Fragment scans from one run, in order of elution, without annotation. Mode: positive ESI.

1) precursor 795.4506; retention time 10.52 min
• 126.018;10
• 258.980;10
• 316.244;10
• 733.529;13
• 755.521;32
• 756.517;19
• 791.581;11
• 792.464;24
• 793.580;12
• 795.441;100

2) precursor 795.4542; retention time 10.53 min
• 166.088;11
• 198.976;19
• 271.233;11
• 330.145;10
• 663.575;13
• 733.503;10
• 755.551;9
• 756.501;13
• 793.461;13
• 795.448;100

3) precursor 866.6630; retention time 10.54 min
• 99.079;5
• 113.053;6
• 129.990;6
• 277.159;5
• 313.275;6
• 409.298;6
• 519.349;6
• 593.276;7
• 863.716;7
• 866.668;100

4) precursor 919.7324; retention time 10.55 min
• 173.122;18
• 551.246;19
• 553.299;21
• 639.269;24
• 639.506;24
• 915.678;20
• 916.699;29
• 916.759;24
• 917.656;22
• 919.738;100

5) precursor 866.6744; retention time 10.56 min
• 255.214;3
• 270.237;3
• 409.351;3
• 410.258;3
• 480.354;3
• 592.281;4
• 593.278;9
• 686.600;3
• 864.643;4
• 866.663;100

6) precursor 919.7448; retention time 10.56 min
• 238.162;15
• 262.238;18
• 311.124;33
• 551.260;20
• 552.261;15
• 637.474;31
• 916.717;21
• 917.617;21
• 917.722;22
• 919.737;100

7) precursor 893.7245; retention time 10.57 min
• 163.152;18
• 539.085;18
• 539.242;100
• 540.245;91
• 612.217;17
• 613.470;27
• 615.258;28
• 616.265;32
• 665.634;18
• 891.672;23

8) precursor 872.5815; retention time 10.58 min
• 533.269;23
• 534.268;10
• 592.280;34
• 593.284;100
• 594.282;32
• 595.305;6
• 868.654;9
• 868.730;9
• 869.677;9
• 872.587;17

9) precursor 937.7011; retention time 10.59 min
• 233.155;22
• 390.163;25
• 597.182;24
• 805.600;39
• 806.641;23
• 809.635;100
• 810.661;27
• 866.688;67
• 867.699;58
• 935.720;23

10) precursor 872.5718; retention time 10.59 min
• 533.261;17
• 534.249;5
• 535.278;7
• 592.269;33
• 593.275;100
• 594.282;52
• 595.270;14
• 868.650;5
• 868.682;8
• 869.676;8

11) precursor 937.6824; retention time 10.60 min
• 465.229;16
• 597.175;14
• 653.437;15
• 804.616;17
• 809.623;55
• 810.620;28
• 866.639;18
• 866.682;16
• 867.665;37
• 937.680;100

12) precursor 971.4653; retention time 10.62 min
• 643.122;32
• 675.149;54
• 677.150;33
• 693.164;100
• 694.166;68
• 695.170;72
• 696.151;36
• 697.159;43
• 967.729;26
• 971.459;87

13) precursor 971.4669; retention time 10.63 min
• 599.153;19
• 675.174;37
• 677.176;27
• 692.174;19
• 693.178;100
• 694.164;89
• 695.176;52
• 696.182;27
• 697.170;36
• 971.464;61

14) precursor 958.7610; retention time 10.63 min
• 307.264;39
• 308.256;24
• 309.280;100
• 310.280;15
• 310.320;19
• 539.248;27
• 600.136;17
• 615.231;29
• 676.159;23
• 678.128;19

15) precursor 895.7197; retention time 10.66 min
• 539.246;100
• 540.256;42
• 541.241;11
• 615.259;38
• 616.250;16
• 893.546;31
• 893.578;30
• 893.635;28
• 893.704;53
• 895.707;18

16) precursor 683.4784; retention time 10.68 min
• 151.150;16
• 282.291;18
• 292.299;18
• 547.527;18
• 585.620;18
• 593.378;17
• 615.512;100
• 616.504;39
• 617.508;23
• 639.543;16

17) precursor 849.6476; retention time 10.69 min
• 96.084;81
• 231.175;82
• 364.257;66
• 419.248;71
• 684.394;83
• 715.611;65
• 749.534;75
• 779.577;93
• 846.714;80
• 847.648;100

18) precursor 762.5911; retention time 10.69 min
• 131.086;16
• 184.063;34
• 498.370;25
• 607.511;22
• 650.476;25
• 690.647;18
• 691.638;18
• 759.598;16
• 760.601;17
• 762.582;100

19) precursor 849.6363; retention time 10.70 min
• 123.119;5
• 226.956;5
• 263.284;4
• 281.253;4
• 327.238;4
• 597.480;4
• 781.585;4
• 782.571;4
• 847.644;4
• 849.646;100

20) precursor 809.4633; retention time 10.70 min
• 125.130;12
• 189.166;12
• 201.123;9
• 454.300;10
• 642.523;14
• 692.544;9
• 791.583;10
• 807.556;10
• 807.664;13
• 809.459;100

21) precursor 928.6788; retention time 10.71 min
• 331.129;18
• 349.121;20
• 391.387;18
• 589.180;26
• 868.651;19
• 925.659;18
• 925.733;18
• 926.664;25
• 926.744;31
• 928.667;100

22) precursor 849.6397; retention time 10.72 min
• 119.073;4
• 262.011;4
• 286.174;4
• 323.140;3
• 476.378;3
• 531.392;3
• 602.456;3
• 784.012;3
• 846.705;3
• 849.644;100

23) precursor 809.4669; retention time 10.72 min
• 146.981;14
• 207.989;7
• 411.270;10
• 505.380;9
• 524.257;7
• 723.378;10
• 806.495;8
• 806.619;19
• 807.635;24
• 809.472;100

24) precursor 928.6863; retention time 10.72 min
• 207.134;12
• 263.240;13
• 805.604;13
• 866.700;14
• 868.664;16
• 924.733;19
• 924.776;17
• 925.738;21
• 926.668;31
• 928.677;100

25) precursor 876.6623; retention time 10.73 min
• 534.242;21
• 592.251;21
• 592.286;21
• 593.283;78
• 594.288;100
• 595.275;52
• 596.299;15
• 872.566;50
• 873.585;32
• 876.662;99

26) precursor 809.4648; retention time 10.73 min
• 146.980;17
• 198.967;8
• 236.024;8
• 656.448;8
• 676.599;9
• 724.371;10
• 805.499;8
• 806.659;12
• 807.628;37
• 809.459;100

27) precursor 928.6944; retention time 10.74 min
• 398.281;11
• 805.680;12
• 861.619;15
• 861.657;11
• 861.709;16
• 868.690;13
• 924.747;11
• 925.745;25
• 926.731;14
• 928.693;100

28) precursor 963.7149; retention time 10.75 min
• 539.252;57
• 615.276;58
• 893.574;98
• 893.740;84
• 893.794;40
• 894.505;52
• 894.577;100
• 894.749;66
• 895.746;60
• 916.552;42

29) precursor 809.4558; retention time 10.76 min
• 265.061;9
• 325.233;8
• 327.130;11
• 805.628;18
• 806.575;18
• 806.623;15
• 806.675;10
• 807.603;12
• 807.725;8
• 809.448;100

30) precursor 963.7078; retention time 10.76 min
• 615.256;31
• 893.533;37
• 893.589;28
• 893.712;100
• 893.803;25
• 894.704;41
• 894.758;35
• 895.753;24
• 959.688;34
• 963.711;85

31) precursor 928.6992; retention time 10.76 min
• 149.122;46
• 641.228;49
• 648.190;48
• 862.616;68
• 862.688;53
• 924.785;69
• 925.512;69
• 925.715;100
• 926.637;52
• 926.738;87

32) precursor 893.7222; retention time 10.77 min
• 319.222;20
• 320.223;11
• 539.243;88
• 540.242;25
• 541.238;7
• 613.499;10
• 614.475;8
• 615.259;29
• 616.265;22
• 893.721;100

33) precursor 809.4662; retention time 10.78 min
• 121.096;4
• 676.567;5
• 805.539;5
• 805.592;6
• 805.646;8
• 806.595;18
• 806.633;14
• 807.534;5
• 807.608;12
• 809.466;100

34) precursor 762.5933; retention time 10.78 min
• 156.026;13
• 374.273;13
• 494.347;12
• 498.392;13
• 650.452;40
• 651.446;11
• 651.486;11
• 681.995;11
• 760.605;14
• 762.588;100

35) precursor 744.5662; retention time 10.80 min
• 121.093;6
• 188.120;6
• 299.198;7
• 676.569;100
• 677.570;56
• 678.559;14
• 678.624;12
• 679.617;6
• 698.565;8
• 741.528;8

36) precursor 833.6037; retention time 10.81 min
• 181.095;7
• 221.085;12
• 267.076;10
• 285.097;8
• 683.414;15
• 683.453;13
• 773.570;8
• 787.478;16
• 831.630;100
• 833.598;31

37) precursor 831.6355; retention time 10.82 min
• 122.976;2
• 167.985;2
• 267.095;2
• 431.110;3
• 676.582;2
• 683.422;6
• 684.412;3
• 694.593;3
• 787.503;4
• 831.625;100

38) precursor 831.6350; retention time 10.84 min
• 228.016;2
• 267.065;2
• 557.276;2
• 676.603;2
• 683.423;8
• 684.428;6
• 709.429;2
• 787.473;4
• 829.708;2
• 831.625;100

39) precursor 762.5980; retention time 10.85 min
• 128.037;12
• 184.070;19
• 184.091;12
• 538.342;22
• 538.425;17
• 650.465;67
• 676.603;12
• 758.537;13
• 759.563;15
• 762.589;100

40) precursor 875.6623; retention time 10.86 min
• 533.263;10
• 534.259;8
• 592.278;17
• 593.276;17
• 594.280;36
• 809.471;16
• 873.135;13
• 873.573;10
• 873.632;14
• 875.671;100

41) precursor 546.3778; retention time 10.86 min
• 110.024;14
• 167.991;91
• 201.160;11
• 213.958;12
• 225.238;11
• 283.283;12
• 390.942;11
• 417.951;15
• 463.979;12
• 546.379;100

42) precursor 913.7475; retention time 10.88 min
• 480.250;22
• 552.280;22
• 579.281;22
• 580.258;26
• 639.288;80
• 909.710;24
• 910.717;39
• 911.680;36
• 911.779;25
• 913.734;100

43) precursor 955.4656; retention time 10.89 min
• 601.159;86
• 602.179;23
• 603.155;29
• 604.155;21
• 605.160;21
• 677.176;100
• 678.126;23
• 678.173;58
• 679.175;53
• 952.740;29

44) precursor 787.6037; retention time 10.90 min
• 106.068;4
• 161.142;3
• 184.081;8
• 507.405;4
• 513.395;4
• 530.402;4
• 720.590;4
• 720.623;7
• 785.508;4
• 787.605;100

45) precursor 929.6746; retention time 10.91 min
• 595.193;21
• 654.207;37
• 655.202;32
• 861.675;100
• 862.671;92
• 863.669;20
• 868.693;19
• 926.676;42
• 927.653;24
• 927.710;42

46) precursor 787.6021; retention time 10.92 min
• 125.079;3
• 184.076;3
• 548.428;3
• 720.628;14
• 721.606;3
• 722.591;3
• 746.972;3
• 784.110;3
• 785.578;3
• 787.611;100

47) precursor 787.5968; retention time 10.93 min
• 124.089;5
• 184.070;20
• 235.052;5
• 418.252;9
• 720.605;21
• 721.617;27
• 784.595;6
• 785.986;6
• 786.028;5
• 787.604;100

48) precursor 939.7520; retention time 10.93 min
• 319.218;19
• 599.161;29
• 629.237;48
• 657.189;32
• 658.162;21
• 658.199;21
• 935.715;23
• 937.721;45
• 937.750;47
• 939.752;100

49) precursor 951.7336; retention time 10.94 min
• 99.047;26
• 360.133;30
• 362.164;37
• 380.157;36
• 601.154;100
• 603.111;33
• 645.123;22
• 645.165;22
• 677.173;85
• 951.723;49

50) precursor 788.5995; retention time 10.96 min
• 135.074;16
• 184.079;21
• 245.207;16
• 418.232;17
• 718.627;16
• 720.613;100
• 721.578;26
• 721.629;45
• 785.660;16
• 788.592;75

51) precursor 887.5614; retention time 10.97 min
• 243.294;56
• 277.230;56
• 317.207;66
• 488.249;56
• 566.253;58
• 592.362;62
• 720.569;100
• 721.640;93
• 821.641;75
• 885.672;78

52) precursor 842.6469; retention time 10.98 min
• 445.889;46
• 499.226;48
• 503.243;100
• 556.338;57
• 565.243;94
• 566.275;67
• 583.265;48
• 618.363;50
• 675.603;70
• 840.603;85

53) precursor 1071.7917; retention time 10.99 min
• 283.269;22
• 304.125;17
• 306.884;17
• 406.117;17
• 496.182;19
• 670.934;17
• 1066.816;17
• 1067.898;17
• 1068.795;33
• 1071.797;100

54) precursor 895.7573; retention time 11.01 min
• 217.092;8
• 319.226;20
• 613.459;13
• 615.203;10
• 637.527;14
• 829.640;9
• 893.576;9
• 893.719;100
• 893.832;32
• 893.881;17

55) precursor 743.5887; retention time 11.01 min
• 195.014;13
• 433.233;15
• 521.323;30
• 633.399;21
• 633.438;19
• 634.415;20
• 676.585;15
• 677.610;13
• 702.580;14
• 743.592;100

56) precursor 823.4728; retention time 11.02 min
• 119.077;65
• 233.182;75
• 351.206;100
• 393.339;70
• 446.305;84
• 751.615;66
• 807.623;69
• 817.323;65
• 820.692;73
• 821.108;91

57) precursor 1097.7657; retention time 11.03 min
• 133.102;100
• 247.124;72
• 373.277;69
• 451.171;80
• 491.075;75
• 544.473;98
• 629.430;77
• 894.661;77
• 1029.698;68
• 1095.796;71

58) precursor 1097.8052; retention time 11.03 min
• 174.018;77
• 226.963;97
• 309.286;79
• 365.125;54
• 384.940;53
• 529.376;66
• 758.661;53
• 893.698;57
• 961.502;84
• 1027.775;100

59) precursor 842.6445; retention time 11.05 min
• 179.010;6
• 420.293;6
• 567.270;11
• 730.518;23
• 730.657;6
• 731.518;8
• 839.490;7
• 840.489;6
• 840.648;21
• 842.641;100

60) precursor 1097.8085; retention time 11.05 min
• 169.058;10
• 198.089;11
• 309.286;12
• 330.247;10
• 487.257;9
• 488.269;10
• 894.741;15
• 929.696;9
• 1095.778;12
• 1097.819;100

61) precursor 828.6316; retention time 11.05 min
• 207.136;44
• 306.020;30
• 391.217;27
• 391.253;100
• 392.258;26
• 438.106;27
• 575.449;32
• 825.490;25
• 826.497;37
• 826.639;34

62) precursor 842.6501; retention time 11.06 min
• 147.116;8
• 263.229;7
• 391.281;6
• 708.565;12
• 728.509;6
• 773.659;7
• 839.494;8
• 840.599;11
• 840.666;13
• 842.648;100

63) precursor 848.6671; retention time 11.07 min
• 320.231;16
• 474.356;14
• 592.445;12
• 697.438;15
• 784.487;13
• 787.315;13
• 809.582;15
• 846.615;34
• 846.674;32
• 848.663;100

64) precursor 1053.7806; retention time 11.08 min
• 291.107;8
• 309.279;21
• 419.194;8
• 849.649;8
• 919.756;14
• 921.744;10
• 1048.746;8
• 1049.722;8
• 1050.890;8
• 1053.765;100

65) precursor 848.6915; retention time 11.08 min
• 172.114;23
• 715.612;24
• 720.541;22
• 734.484;23
• 791.443;20
• 801.518;22
• 845.598;33
• 846.573;43
• 846.662;77
• 848.701;100

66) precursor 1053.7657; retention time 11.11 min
• 205.980;4
• 309.278;11
• 424.176;3
• 573.315;4
• 621.511;4
• 847.640;4
• 920.765;4
• 1049.627;4
• 1049.757;4
• 1053.767;100

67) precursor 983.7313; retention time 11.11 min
• 197.996;7
• 420.274;7
• 637.482;8
• 653.458;7
• 917.729;12
• 918.661;9
• 918.767;13
• 919.685;8
• 919.730;10
• 983.732;100

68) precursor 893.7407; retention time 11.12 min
• 107.086;22
• 209.117;31
• 319.221;100
• 356.113;22
• 637.468;47
• 706.488;30
• 757.591;26
• 824.457;30
• 891.679;70
• 891.767;60

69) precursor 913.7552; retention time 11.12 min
• 785.623;40
• 786.603;47
• 910.570;41
• 910.673;46
• 910.720;53
• 910.769;55
• 911.570;43
• 911.659;58
• 911.726;63
• 911.771;100

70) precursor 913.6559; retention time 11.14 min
• 639.264;14
• 658.489;12
• 671.497;14
• 909.670;20
• 910.503;19
• 910.707;14
• 910.810;15
• 911.654;18
• 911.712;33
• 913.658;100

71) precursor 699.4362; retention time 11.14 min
• 109.103;17
• 151.957;15
• 317.182;14
• 392.998;13
• 409.261;15
• 598.441;14
• 602.348;13
• 680.620;12
• 697.444;12
• 699.445;100

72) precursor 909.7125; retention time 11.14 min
• 158.963;55
• 283.257;100
• 631.228;58
• 651.452;68
• 672.462;50
• 781.558;77
• 839.497;50
• 840.554;98
• 843.983;56
• 907.664;73

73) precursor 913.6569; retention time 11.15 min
• 226.939;46
• 261.200;56
• 579.233;39
• 848.619;43
• 909.624;37
• 910.505;46
• 910.630;48
• 910.654;64
• 911.613;55
• 911.671;100

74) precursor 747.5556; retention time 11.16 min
• 107.088;14
• 194.993;24
• 196.095;12
• 521.292;14
• 633.408;25
• 634.409;15
• 635.428;37
• 743.558;12
• 745.111;13
• 745.521;100

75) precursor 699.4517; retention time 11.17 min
• 123.107;65
• 240.222;66
• 243.233;65
• 338.269;74
• 405.380;66
• 496.763;82
• 633.532;80
• 650.512;79
• 695.323;77
• 696.428;100

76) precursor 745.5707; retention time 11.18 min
• 164.130;24
• 409.205;24
• 521.315;32
• 572.419;26
• 633.409;33
• 634.423;38
• 635.465;28
• 743.477;24
• 743.621;34
• 745.580;100

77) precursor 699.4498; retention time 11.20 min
• 147.117;10
• 250.139;13
• 284.265;10
• 413.214;15
• 598.457;12
• 633.564;31
• 642.383;11
• 689.305;10
• 696.626;13
• 699.456;100

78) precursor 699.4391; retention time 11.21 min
• 123.119;86
• 263.207;63
• 280.210;61
• 301.269;65
• 398.231;63
• 413.151;80
• 633.633;69
• 655.551;100
• 655.593;68
• 697.168;63

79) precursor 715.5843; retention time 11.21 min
• 282.972;12
• 319.239;100
• 320.213;15
• 609.429;12
• 647.566;16
• 647.617;29
• 648.577;18
• 713.554;13
• 713.660;14
• 715.574;33

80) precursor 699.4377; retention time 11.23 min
• 109.106;75
• 120.962;100
• 161.092;72
• 278.208;44
• 397.357;41
• 435.277;44
• 577.514;38
• 599.481;47
• 625.538;38
• 633.579;51

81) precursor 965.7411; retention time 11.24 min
• 149.134;3
• 309.278;6
• 310.255;3
• 310.283;5
• 346.249;3
• 893.664;4
• 894.742;7
• 963.673;5
• 963.756;6
• 965.733;100

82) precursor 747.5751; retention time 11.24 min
• 184.067;11
• 194.996;17
• 197.082;13
• 282.173;11
• 336.134;13
• 351.298;11
• 633.417;25
• 635.441;34
• 744.477;12
• 745.556;100

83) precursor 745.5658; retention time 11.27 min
• 195.000;17
• 206.909;19
• 521.315;26
• 522.340;16
• 571.474;17
• 700.486;21
• 701.475;17
• 704.524;20
• 742.628;23
• 745.567;100

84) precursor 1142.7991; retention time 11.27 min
• 165.131;31
• 268.958;21
• 274.288;22
• 281.068;21
• 457.319;20
• 460.212;30
• 542.155;22
• 771.578;21
• 920.709;23
• 1142.811;100

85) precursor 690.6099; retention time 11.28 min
• 153.108;63
• 161.145;80
• 175.148;62
• 183.084;100
• 185.167;82
• 201.001;92
• 319.223;83
• 687.513;78
• 688.582;93
• 688.652;83

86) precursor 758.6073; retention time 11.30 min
• 98.088;9
• 184.069;8
• 213.124;8
• 614.403;8
• 690.613;100
• 690.763;10
• 691.622;61
• 692.577;11
• 692.621;11
• 756.594;12

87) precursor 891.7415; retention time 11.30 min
• 145.960;27
• 170.167;30
• 246.205;29
• 309.279;36
• 319.228;100
• 612.175;30
• 613.474;30
• 637.492;43
• 691.543;31
• 888.654;27

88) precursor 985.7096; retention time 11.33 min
• 319.227;15
• 599.485;15
• 637.419;13
• 643.135;17
• 917.713;100
• 917.767;88
• 918.760;79
• 919.742;43
• 920.745;26
• 921.748;16

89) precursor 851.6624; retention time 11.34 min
• 475.306;6
• 607.449;7
• 690.582;7
• 713.465;6
• 715.604;7
• 844.388;6
• 847.642;9
• 848.641;6
• 849.604;6
• 851.651;100

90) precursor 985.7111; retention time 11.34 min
• 917.548;17
• 917.689;66
• 917.763;100
• 918.661;34
• 918.735;77
• 919.656;28
• 919.721;36
• 919.772;38
• 920.745;24
• 983.835;20

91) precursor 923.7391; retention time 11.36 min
• 319.218;6
• 320.221;7
• 639.459;6
• 645.224;17
• 646.240;6
• 919.683;11
• 919.709;11
• 919.754;10
• 920.715;14
• 921.691;100

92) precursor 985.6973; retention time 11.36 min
• 314.919;10
• 915.691;11
• 917.717;100
• 918.666;38
• 918.744;84
• 919.679;25
• 919.754;33
• 920.715;11
• 922.734;15
• 982.695;13

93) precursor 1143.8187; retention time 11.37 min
• 158.954;72
• 240.089;78
• 269.205;82
• 460.194;67
• 503.279;57
• 611.024;67
• 891.396;60
• 1074.601;64
• 1141.791;100
• 1141.847;73

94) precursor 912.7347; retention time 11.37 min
• 226.945;48
• 309.273;65
• 319.217;95
• 597.494;48
• 599.492;61
• 637.465;50
• 909.531;59
• 909.719;100
• 910.711;76
• 912.748;74

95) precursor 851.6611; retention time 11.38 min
• 109.104;100
• 117.079;71
• 147.125;77
• 309.315;74
• 318.241;74
• 374.305;79
• 439.351;71
• 791.032;60
• 811.659;76
• 849.706;96

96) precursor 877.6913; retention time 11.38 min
• 173.156;70
• 175.146;68
• 249.205;53
• 309.287;57
• 310.096;51
• 310.275;72
• 468.236;57
• 625.492;56
• 644.559;51
• 875.684;100

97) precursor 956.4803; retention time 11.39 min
• 124.092;19
• 634.185;22
• 677.184;100
• 677.258;16
• 678.174;27
• 679.098;18
• 679.162;33
• 680.177;20
• 891.721;24
• 956.485;33

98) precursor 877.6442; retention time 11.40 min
• 247.244;75
• 263.244;69
• 309.286;100
• 345.021;75
• 435.305;75
• 454.372;83
• 809.640;82
• 873.615;87
• 875.493;70
• 875.756;68

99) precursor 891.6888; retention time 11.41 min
• 111.125;60
• 149.104;48
• 189.180;46
• 241.161;45
• 317.207;65
• 319.217;100
• 613.397;47
• 613.451;53
• 637.458;47
• 889.673;61

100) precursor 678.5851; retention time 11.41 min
• 331.120;73
• 338.186;68
• 351.010;100
• 360.299;65
• 415.176;64
• 419.034;74
• 426.294;76
• 449.256;83
• 609.350;77
• 655.560;66

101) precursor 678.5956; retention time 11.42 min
• 115.082;51
• 150.073;49
• 365.009;33
• 476.988;39
• 579.003;30
• 607.531;31
• 635.532;26
• 646.604;28
• 676.448;35
• 676.547;100

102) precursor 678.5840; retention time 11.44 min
• 163.111;57
• 167.138;56
• 180.187;81
• 327.057;80
• 376.317;100
• 539.364;77
• 551.313;59
• 628.675;61
• 674.706;100
• 676.631;87

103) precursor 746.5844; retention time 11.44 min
• 117.958;5
• 678.525;23
• 678.603;100
• 679.598;36
• 680.606;12
• 680.652;8
• 681.634;5
• 700.584;5
• 743.513;6
• 744.437;6

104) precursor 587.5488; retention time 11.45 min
• 165.163;100
• 167.991;53
• 261.005;46
• 333.021;73
• 377.972;72
• 403.293;56
• 495.244;48
• 569.544;83
• 583.874;62
• 585.488;57

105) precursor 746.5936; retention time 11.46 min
• 168.002;6
• 235.228;6
• 678.456;6
• 678.603;100
• 679.572;27
• 679.614;37
• 680.616;21
• 743.579;6
• 743.648;6
• 744.395;6

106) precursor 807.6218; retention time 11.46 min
• 140.106;4
• 191.181;5
• 192.986;5
• 235.131;4
• 351.236;5
• 453.145;4
• 553.390;6
• 751.486;5
• 804.702;5
• 807.633;100

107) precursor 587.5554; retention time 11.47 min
• 148.963;34
• 167.996;100
• 391.089;27
• 465.335;46
• 499.216;35
• 523.964;26
• 544.565;40
• 585.500;37
• 585.546;28
• 586.016;53

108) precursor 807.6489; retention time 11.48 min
• 112.036;4
• 495.399;3
• 589.560;3
• 627.528;3
• 658.454;3
• 670.507;3
• 737.493;3
• 768.002;3
• 805.626;4
• 807.638;100

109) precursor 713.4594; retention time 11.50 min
• 113.006;8
• 232.153;11
• 246.023;8
• 262.265;10
• 317.202;38
• 318.200;18
• 318.224;11
• 319.220;13
• 461.217;8
• 713.463;100

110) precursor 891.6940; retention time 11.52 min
• 319.215;100
• 320.221;81
• 459.271;68
• 539.252;79
• 611.390;67
• 611.462;67
• 636.476;68
• 758.575;87
• 888.067;69
• 889.719;96

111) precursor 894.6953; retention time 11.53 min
• 319.229;34
• 595.425;17
• 598.483;16
• 636.482;16
• 891.635;40
• 891.745;87
• 892.687;62
• 892.727;51
• 892.912;15
• 894.705;100

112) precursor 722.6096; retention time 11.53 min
• 209.080;39
• 215.185;35
• 229.200;49
• 257.255;36
• 360.975;34
• 422.234;36
• 581.123;33
• 587.528;100
• 587.568;43
• 720.564;82

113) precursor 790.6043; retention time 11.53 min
• 161.033;10
• 162.082;12
• 184.072;12
• 198.952;11
• 337.258;12
• 420.243;21
• 421.268;14
• 722.609;100
• 723.616;88
• 724.609;31

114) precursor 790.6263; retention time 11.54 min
• 176.022;11
• 420.256;26
• 421.238;14
• 722.610;100
• 722.786;21
• 723.592;49
• 723.626;53
• 723.707;14
• 724.547;14
• 724.604;18

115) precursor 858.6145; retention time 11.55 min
• 369.228;9
• 420.270;10
• 421.285;12
• 722.632;100
• 723.547;12
• 723.599;20
• 723.641;23
• 724.658;23
• 855.696;14
• 856.741;11

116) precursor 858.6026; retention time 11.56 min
• 313.283;4
• 387.291;5
• 389.377;4
• 420.272;5
• 722.630;100
• 723.609;27
• 723.653;55
• 723.709;7
• 724.626;10
• 794.593;5

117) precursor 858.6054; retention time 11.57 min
• 122.976;6
• 166.110;6
• 301.199;6
• 420.268;19
• 722.627;100
• 723.624;37
• 723.732;7
• 724.633;14
• 725.631;7
• 856.391;6

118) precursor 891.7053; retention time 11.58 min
• 233.176;20
• 295.266;26
• 351.199;18
• 405.390;18
• 421.115;20
• 438.171;19
• 722.627;39
• 723.612;29
• 723.654;40
• 891.708;100

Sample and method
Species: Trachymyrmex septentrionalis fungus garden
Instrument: maXis
Study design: Fungus garden extracts from Trachymyrmex septentrionalis ant colonies were profiled by LC-MS/MS to test an ion identity networking workflow. The design is observational across colonies, with methanol blanks and a standard mix.
Extract: dichloromethane-methanol 2:1
Latitude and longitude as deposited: 33.08 N, 81.77 W
Material: fungus garden
Method: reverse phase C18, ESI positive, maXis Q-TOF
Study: IIN - Fungus-growing T. septentrionalis Gardens Extracts LC-MS/MS
